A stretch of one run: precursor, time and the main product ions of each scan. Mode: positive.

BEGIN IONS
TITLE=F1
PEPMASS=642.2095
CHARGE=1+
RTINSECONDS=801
207.1248 23
223.0324 164
339.2989 21
342.3187 46
355.0805 334
371.1121 668
385.2562 19
445.0323 359
455.4373 20
486.7191 18
501.5133 46
518.8953 42
526.6310 21
537.4142 25
544.0021 22
548.2742 21
556.8325 313
557.7216 96
559.6908 33
564.7918 17
577.2932 52
581.0229 24
582.5947 100
583.9647 96
584.9666 32
591.7227 29
593.1151 999
598.7803 42
606.2281 49
607.2706 121
615.9371 19
624.4019 372
625.5412 237
628.3647 22
633.3827 30
640.1114 25
END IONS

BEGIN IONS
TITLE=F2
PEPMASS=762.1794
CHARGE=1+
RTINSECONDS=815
147.0656 252
149.0448 445
167.0553 38
184.0731 24
207.0323 38
221.0843 338
225.0430 49
239.0948 65
266.9982 32
281.0509 108
285.0097 38
299.0623 37
326.9656 40
341.0171 35
344.9751 32
355.0698 48
359.0278 11
400.9844 273
415.0366 57
418.9948 52
460.9512 288
461.2040 14
462.2071 34
475.0050 17
534.9695 999
549.0217 24
END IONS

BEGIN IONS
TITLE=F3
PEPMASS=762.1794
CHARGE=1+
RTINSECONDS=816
622.9948 18
711.0306 418
726.3808 171
727.0933 999
727.7450 43
END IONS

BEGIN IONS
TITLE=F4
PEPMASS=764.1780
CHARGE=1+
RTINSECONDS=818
428.3841 13
457.3074 35
459.3084 10
678.9153 23
712.2986 36
713.1165 358
727.0522 14
729.0406 999
730.0211 20
746.6974 32
END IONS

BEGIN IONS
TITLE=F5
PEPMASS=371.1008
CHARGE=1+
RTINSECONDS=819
91.0570 14
128.9536 18
149.0447 77
223.0632 17
266.9990 994
268.9789 39
281.0511 133
285.0096 999
299.0618 54
339.0385 47
355.0700 990
END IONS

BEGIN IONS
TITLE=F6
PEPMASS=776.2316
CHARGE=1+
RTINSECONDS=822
206.9627 18
223.0978 31
267.0775 29
281.0427 194
285.0470 11
297.0559 90
299.0591 43
341.0783 44
355.0757 158
371.1140 280
389.1808 37
429.0520 267
445.0345 261
503.0699 519
519.1172 154
724.2058 10
725.1711 29
739.0392 25
739.7968 58
741.0829 999
741.7540 12
END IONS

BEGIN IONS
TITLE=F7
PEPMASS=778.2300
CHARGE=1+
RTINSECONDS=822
223.0163 20
266.9818 16
268.9216 12
281.0923 95
282.0697 50
283.1348 24
297.0873 43
298.3133 36
299.1292 29
300.1331 12
301.0606 12
343.0387 16
355.1342 78
356.0845 25
357.1237 84
371.0905 117
372.2007 78
373.0957 98
389.2398 15
391.1326 25
429.2020 100
430.0802 46
431.1771 111
445.1463 69
446.1493 56
447.2041 122
503.1263 141
504.2784 90
505.1813 310
519.1715 53
520.1989 31
521.1173 54
726.5992 16
727.2324 26
741.4657 59
743.1641 999
END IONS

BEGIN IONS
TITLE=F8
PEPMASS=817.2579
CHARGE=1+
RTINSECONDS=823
184.1644 160
263.0899 99
341.1675 66
377.2322 65
478.2053 46
485.2451 93
496.3792 408
497.5550 103
520.9900 46
579.2238 49
591.4512 49
595.1964 74
597.8554 40
614.5196 41
637.5068 79
671.8337 42
694.5518 45
695.6092 301
696.5640 999
697.6012 573
698.6949 52
721.3418 85
728.0189 46
731.8890 170
732.4930 138
739.6790 80
754.6516 59
756.6837 117
757.6867 162
758.6062 139
759.2194 40
772.9633 54
781.4808 127
798.5094 74
799.7044 872
800.7344 197
END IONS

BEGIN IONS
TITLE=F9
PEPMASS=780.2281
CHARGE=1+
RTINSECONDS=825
281.0691 31
282.1458 29
283.1128 70
284.0298 20
299.0776 63
300.2505 23
301.1202 38
343.9470 23
356.0316 25
357.0671 55
358.0772 32
359.1227 26
371.1221 62
372.2123 71
373.1481 104
374.1481 37
375.1237 40
389.1808 22
430.1050 65
431.0794 107
432.1498 39
433.1227 27
446.1506 38
447.1342 98
448.1933 57
449.0993 75
504.2328 25
505.1431 212
506.1629 129
507.0646 143
520.7909 36
522.0609 23
523.2626 45
695.5600 311
744.1129 137
745.1268 999
END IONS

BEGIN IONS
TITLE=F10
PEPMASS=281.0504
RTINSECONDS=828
101.0857 24
109.1338 23
135.0910 12
139.0584 43
143.0900 24
149.0984 105
150.1717 57
151.0805 112
152.2000 34
157.1352 15
161.1074 13
165.1796 27
169.0910 10
170.1846 41
179.1684 18
183.1100 29
189.0958 16
191.1374 13
195.2295 50
204.8849 149
206.0140 277
207.1238 558
219.2485 16
221.1103 62
236.0753 21
238.2674 17
245.2293 318
246.2642 99
253.2182 18
263.1978 999
264.3279 387
265.0963 14
266.0585 11
267.0633 27
END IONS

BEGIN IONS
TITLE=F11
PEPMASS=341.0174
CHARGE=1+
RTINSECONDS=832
85.0821 18
97.1366 38
111.1140 47
123.0934 21
126.1144 21
129.1619 19
158.1318 15
165.1495 38
177.1401 18
181.0906 18
185.2291 23
186.1884 17
199.2323 23
200.2534 16
209.2050 18
213.2602 39
225.2508 40
248.2560 23
257.3011 15
271.1302 16
281.2827 34
283.1070 46
284.3519 44
297.1297 15
298.3134 38
299.2700 36
305.3019 521
306.3286 30
323.3778 999
325.0992 144
326.0500 24
END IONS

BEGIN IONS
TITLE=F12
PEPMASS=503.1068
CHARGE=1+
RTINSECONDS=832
128.9532 128
133.0863 51
147.0655 471
149.0447 689
164.9205 79
165.0900 31
167.0550 42
177.0570 26
197.9384 24
216.2249 30
221.0841 254
235.9368 22
239.0942 61
251.8357 26
264.2682 266
265.2723 46
280.2635 72
281.0510 999
283.7535 24
291.2338 28
299.0617 422
302.2536 24
302.2762 21
326.9654 349
341.0175 259
344.9762 254
359.0297 97
415.0362 387
END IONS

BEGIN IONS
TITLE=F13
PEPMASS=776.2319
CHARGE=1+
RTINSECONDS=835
184.1112 54
223.0023 19
266.9638 39
280.9745 154
285.0425 15
297.1079 99
299.0879 20
341.0378 25
355.1035 210
359.1005 15
371.0318 462
388.9128 37
429.0842 250
445.1990 246
463.2098 18
503.0323 556
519.1379 165
574.4097 13
653.0356 12
658.8967 14
683.4415 11
690.7447 33
691.4990 41
713.2930 23
715.6683 30
718.0647 16
725.1996 35
731.8627 16
733.5041 16
739.1927 88
740.3275 156
741.1322 999
757.6010 38
758.5568 93
759.6210 42
765.8630 12
END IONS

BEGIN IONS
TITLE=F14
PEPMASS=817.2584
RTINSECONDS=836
177.1679 87
341.2524 29
426.8367 33
461.2678 57
463.1990 32
474.5053 36
493.5316 29
535.5424 42
547.2861 31
548.2268 32
572.5212 30
629.5584 35
655.4369 56
663.6236 39
682.4004 95
691.3445 32
695.7296 47
696.6364 100
697.5165 77
699.6718 82
731.6311 187
732.4694 139
735.1168 106
735.9918 32
754.0206 45
757.4870 122
758.9032 112
759.5454 65
761.6160 45
772.6913 44
773.8807 33
781.0791 33
785.1774 48
794.8856 57
799.4848 999
800.5540 359
END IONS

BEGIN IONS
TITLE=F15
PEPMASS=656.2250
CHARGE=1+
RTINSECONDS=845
221.0864 95
223.0627 110
244.8463 58
266.9965 81
269.3109 54
281.0507 223
285.0094 140
299.0629 72
341.0194 180
355.0695 999
461.9555 60
586.2294 56
614.4091 106
626.6713 59
END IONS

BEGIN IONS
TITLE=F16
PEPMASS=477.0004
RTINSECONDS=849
127.9625 26
128.9531 65
133.0856 92
133.8447 26
152.8999 34
156.1099 26
157.8119 27
164.9219 49
167.9925 72
187.0392 30
200.2019 31
214.9402 33
318.7372 29
318.7680 29
341.2107 32
357.1471 48
406.3488 29
423.2859 31
456.9508 33
459.9700 51
460.9673 59
477.0017 999
END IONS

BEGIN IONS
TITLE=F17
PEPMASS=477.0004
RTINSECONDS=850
137.1641 20
149.0335 31
165.0562 21
168.0902 22
185.1099 23
277.2971 28
285.0095 34
297.1782 37
325.2380 54
355.1103 25
359.0979 30
361.1729 47
379.3937 27
391.9394 108
392.9469 61
395.0704 22
396.0188 22
403.3274 43
405.3760 43
414.1162 28
415.2981 34
416.0642 56
417.0786 58
418.9376 80
421.1241 29
431.3190 34
433.0800 28
435.2340 22
440.4017 34
444.3119 121
445.3643 127
450.1212 20
458.2421 136
459.2946 999
460.2810 351
461.2020 56
END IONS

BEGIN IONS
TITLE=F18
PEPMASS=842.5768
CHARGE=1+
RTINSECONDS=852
327.1202 115
405.2413 308
406.3017 254
501.3650 398
505.2459 218
547.5094 202
557.7135 380
565.5891 392
588.2972 273
624.4205 309
675.2964 103
679.2828 178
699.1749 348
722.6482 194
725.2404 70
754.9355 231
757.1086 843
761.1901 296
765.5906 259
768.5397 255
780.0399 166
782.4505 686
783.4749 453
784.1064 386
785.1681 999
814.5941 133
823.7015 365
824.3843 476
END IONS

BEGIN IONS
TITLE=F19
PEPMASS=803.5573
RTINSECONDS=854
203.1768 58
204.1729 41
205.1642 15
219.1350 999
220.1481 844
221.1855 211
505.1782 19
560.5692 16
561.2981 44
562.3210 32
618.3120 17
673.3706 19
674.3768 26
729.5287 58
730.5527 129
745.3483 20
784.1088 14
785.0563 65
786.3746 761
END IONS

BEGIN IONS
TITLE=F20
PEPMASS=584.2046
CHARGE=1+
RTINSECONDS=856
163.0609 17
237.0793 999
238.0799 339
239.0759 467
311.0979 39
312.0989 33
313.0958 55
END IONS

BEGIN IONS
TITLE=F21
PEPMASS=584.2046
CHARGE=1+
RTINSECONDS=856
237.0967 258
238.0843 120
239.0581 125
311.0897 21
312.1210 16
313.0944 29
371.1374 25
372.1021 31
373.0998 44
387.1666 10
533.4042 47
534.2550 412
535.1443 999
END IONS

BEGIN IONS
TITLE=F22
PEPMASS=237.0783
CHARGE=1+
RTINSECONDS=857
55.9710 19
104.1100 999
105.0797 94
121.0065 23
125.0811 15
127.0814 52
137.1426 76
158.1538 28
159.1185 113
161.1565 12
163.1886 20
165.1583 16
166.9733 30
172.0000 86
177.1098 39
179.1914 83
188.9889 36
191.2398 51
200.9159 58
208.1951 20
209.1536 36
219.2543 444
223.0945 62
END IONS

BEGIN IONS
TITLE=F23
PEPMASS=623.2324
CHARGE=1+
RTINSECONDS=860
143.0900 109
161.1362 194
173.0952 90
224.9832 443
229.1473 193
239.0731 188
240.0269 123
241.1448 149
273.3011 140
281.0349 94
293.2350 96
313.1564 521
337.2312 190
338.2080 127
339.1884 97
415.1620 537
416.1665 999
417.2216 337
433.2960 112
434.1774 87
435.2714 130
490.3352 142
502.7250 108
511.2060 514
551.3287 164
563.3010 372
565.0008 218
566.2714 363
567.2489 890
579.5056 135
581.3226 98
587.2681 103
596.6228 92
605.3871 293
606.3608 89
614.5972 168
END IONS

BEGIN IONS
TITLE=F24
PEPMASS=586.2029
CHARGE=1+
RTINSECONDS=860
237.0534 109
238.0535 87
239.0561 198
240.0315 58
241.0483 45
313.1045 21
314.1540 11
315.0789 10
372.1172 14
373.1024 33
374.0884 26
375.0865 33
535.4128 51
536.3089 339
537.1564 999
END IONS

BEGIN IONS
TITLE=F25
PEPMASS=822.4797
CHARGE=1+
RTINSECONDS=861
300.2166 21
343.1647 11
386.2513 109
457.3291 13
518.3470 60
538.1286 15
548.3464 18
576.2086 14
604.3188 999
604.9385 34
704.6978 16
736.9832 46
737.6997 30
759.4535 13
762.3614 45
763.7398 130
764.6653 16
766.5360 252
778.8218 11
779.7205 17
786.1937 21
787.2430 11
790.9027 23
804.3743 63
805.6686 44
END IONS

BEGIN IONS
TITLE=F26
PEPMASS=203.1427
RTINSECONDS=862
104.9785 33
115.9903 165
119.1620 106
121.0938 215
123.0675 59
133.1548 301
135.0269 41
137.1137 78
143.0476 535
143.9066 62
145.1356 447
150.0992 65
152.9987 90
161.1055 552
162.0019 787
162.9495 53
174.1389 44
175.1816 458
185.1838 999
187.0986 94
193.0659 537
194.0287 213
END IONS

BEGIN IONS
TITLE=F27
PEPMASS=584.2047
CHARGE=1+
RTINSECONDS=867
163.0601 17
237.0792 999
238.0798 328
239.0759 518
311.0978 53
312.0987 27
313.0944 61
END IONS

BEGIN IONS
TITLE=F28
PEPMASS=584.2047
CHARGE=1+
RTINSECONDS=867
237.0550 195
238.0237 75
239.0387 143
311.1074 12
312.1497 11
313.0535 27
371.0804 27
372.0742 16
373.0175 51
533.0438 22
534.2398 104
535.0815 999
566.3745 10
567.3698 16
END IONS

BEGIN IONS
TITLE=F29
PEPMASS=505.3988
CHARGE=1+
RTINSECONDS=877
128.9535 999
164.9206 650
350.3775 722
433.3636 993
489.8792 762
END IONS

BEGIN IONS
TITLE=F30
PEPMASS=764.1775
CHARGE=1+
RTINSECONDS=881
122.8608 269
125.8952 237
154.0128 291
184.0750 255
225.8687 240
257.3044 257
296.9564 260
307.3631 347
360.7350 234
396.0393 266
536.9675 999
568.6822 256
638.3446 305
END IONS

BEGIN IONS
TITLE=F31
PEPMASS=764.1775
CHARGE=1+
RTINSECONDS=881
625.0409 31
655.0320 14
656.0721 19
657.0757 123
679.1270 12
699.1547 23
704.2132 20
713.1966 35
729.0342 164
731.2994 18
745.4943 65
747.0264 999
747.7169 49
END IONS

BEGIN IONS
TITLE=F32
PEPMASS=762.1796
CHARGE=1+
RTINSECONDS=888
147.0656 174
149.0448 317
167.0545 20
184.0732 51
207.0322 53
221.0845 163
223.0636 202
225.0429 86
239.0949 30
266.9996 75
281.0509 299
285.0096 78
297.0822 16
299.0620 137
326.9649 76
341.0174 127
344.9769 49
355.0698 336
359.0294 67
400.9844 999
415.0367 215
418.9944 183
458.9706 14
460.9517 132
475.0028 368
489.0558 212
534.9691 284
549.0200 36
563.0764 35
END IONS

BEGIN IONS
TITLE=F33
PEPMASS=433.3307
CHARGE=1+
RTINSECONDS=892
83.1110 11
85.0823 431
99.0753 187
127.0712 612
141.1175 721
148.9946 305
155.1624 10
167.0441 21
210.9754 14
275.0833 999
288.3221 100
289.1258 964
293.1509 193
307.1587 187
318.9736 15
320.8715 72
323.0280 46
345.1024 11
347.8439 25
351.1708 29
373.0928 13
374.8830 29
397.2174 16
415.2407 35
416.1880 50
END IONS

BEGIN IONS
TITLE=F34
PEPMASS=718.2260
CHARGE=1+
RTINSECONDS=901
147.0657 113
149.0448 243
163.0612 55
221.0847 98
223.0636 191
224.0661 60
225.0463 86
237.0791 864
238.0798 228
239.0758 264
266.9990 225
267.9981 55
268.9974 86
281.0515 342
282.0503 121
283.0478 208
285.0091 237
286.0114 83
287.0073 134
299.0631 127
300.0615 46
301.0597 81
341.0174 388
342.0180 278
343.0156 472
355.0697 821
356.0697 490
357.0669 999
359.0293 223
360.0290 97
361.0246 169
373.1025 48
429.0898 94
430.0934 52
431.0886 204
703.8347 42
END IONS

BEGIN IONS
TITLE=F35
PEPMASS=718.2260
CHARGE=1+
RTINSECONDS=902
207.0634 12
223.1006 37
224.0843 16
225.1138 23
267.0497 11
281.0500 46
282.0029 13
283.0484 39
297.1654 47
298.1477 26
299.0460 38
342.1363 11
343.0722 14
355.0779 97
356.0598 67
357.0614 153
371.0803 122
372.0681 85
373.0856 159
429.0880 317
430.0917 249
431.0961 660
445.0956 151
446.1103 125
447.1039 361
519.2347 17
520.3241 12
521.2465 70
652.9789 151
667.5274 72
668.5363 188
669.1660 999
683.1402 659
END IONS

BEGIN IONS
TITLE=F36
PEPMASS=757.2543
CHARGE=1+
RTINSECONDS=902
235.9680 223
238.2476 97
253.1260 105
342.9743 101
433.4306 391
452.2734 91
469.2343 163
485.3669 125
533.5656 661
567.1003 93
581.6338 180
584.4438 143
599.9358 145
601.9046 159
603.5554 308
629.5118 749
661.3274 93
669.3812 184
671.2196 139
672.0898 547
672.8845 359
675.1381 206
681.2994 504
683.5336 107
692.8643 132
697.1226 212
697.7280 406
698.7751 999
699.6234 879
700.6680 220
720.5544 285
721.6090 440
726.5213 314
729.1301 185
738.6458 212
739.6531 99
END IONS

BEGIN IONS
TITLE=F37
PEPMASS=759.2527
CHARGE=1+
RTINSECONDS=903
184.1262 292
281.1583 609
355.1338 238
363.1887 124
380.1594 204
429.2403 144
430.1213 119
438.2587 158
461.0971 197
463.2862 164
496.1064 207
502.3263 152
520.5543 281
521.3701 154
595.8482 193
607.4396 176
615.5057 121
635.7631 241
639.3284 133
640.1741 111
643.9496 224
650.5894 120
673.8221 351
682.2042 151
685.4368 162
699.5580 999
701.0802 592
714.9467 195
720.3260 142
722.2238 142
723.3473 252
724.3512 168
739.0459 188
739.9676 134
740.9429 624
741.6306 343
END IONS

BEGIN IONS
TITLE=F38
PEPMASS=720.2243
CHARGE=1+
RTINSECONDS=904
225.1057 25
281.0492 25
283.0421 36
297.1025 27
298.0924 26
299.1210 48
343.0781 22
355.1459 37
356.0803 51
357.1304 148
358.1791 90
359.0783 66
371.1022 36
372.1211 63
373.0704 175
374.0934 62
375.1704 82
429.0653 86
430.1826 128
431.1243 522
432.0950 300
433.0623 427
445.0986 59
446.1870 71
447.1756 251
448.1052 152
449.0969 247
521.1769 44
522.1689 21
523.1831 81
654.5984 34
655.2908 138
669.2135 39
670.3459 242
671.1825 999
685.1494 667
END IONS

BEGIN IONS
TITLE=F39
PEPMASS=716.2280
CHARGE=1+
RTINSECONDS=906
147.0655 49
149.0449 97
163.0606 26
207.0320 49
221.0847 59
223.0637 137
225.0430 71
237.0794 629
266.9991 190
281.0513 288
285.0098 181
297.0815 17
299.0618 111
311.0987 32
341.0177 548
355.0702 999
359.0286 237
371.1011 51
400.9860 15
415.0381 22
429.0884 138
END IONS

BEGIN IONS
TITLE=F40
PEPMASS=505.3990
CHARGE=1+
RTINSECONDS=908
164.8488 56
221.2046 81
223.1653 110
280.9999 448
282.1487 342
283.0463 999
299.0420 118
300.1613 74
301.1857 161
329.2923 84
333.9104 59
342.9007 255
361.2495 89
368.9280 55
385.4183 171
406.3147 56
414.8068 73
417.0383 524
420.0482 212
420.8928 248
422.9388 234
423.9727 76
433.6640 89
442.9545 98
445.3988 166
446.9455 202
447.8439 64
460.8662 64
463.9120 66
468.5457 95
486.6613 155
487.5259 302
488.5343 162
489.1410 583
496.8655 875
497.4704 87
END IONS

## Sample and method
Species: Homo sapiens
Material: plasma
Extract: modified Folch chloroform/methanol
Method: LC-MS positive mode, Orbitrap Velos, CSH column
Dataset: From prevention to disease perturbations: A multi-omic assessment of exercise and myocardial infarctions
Repository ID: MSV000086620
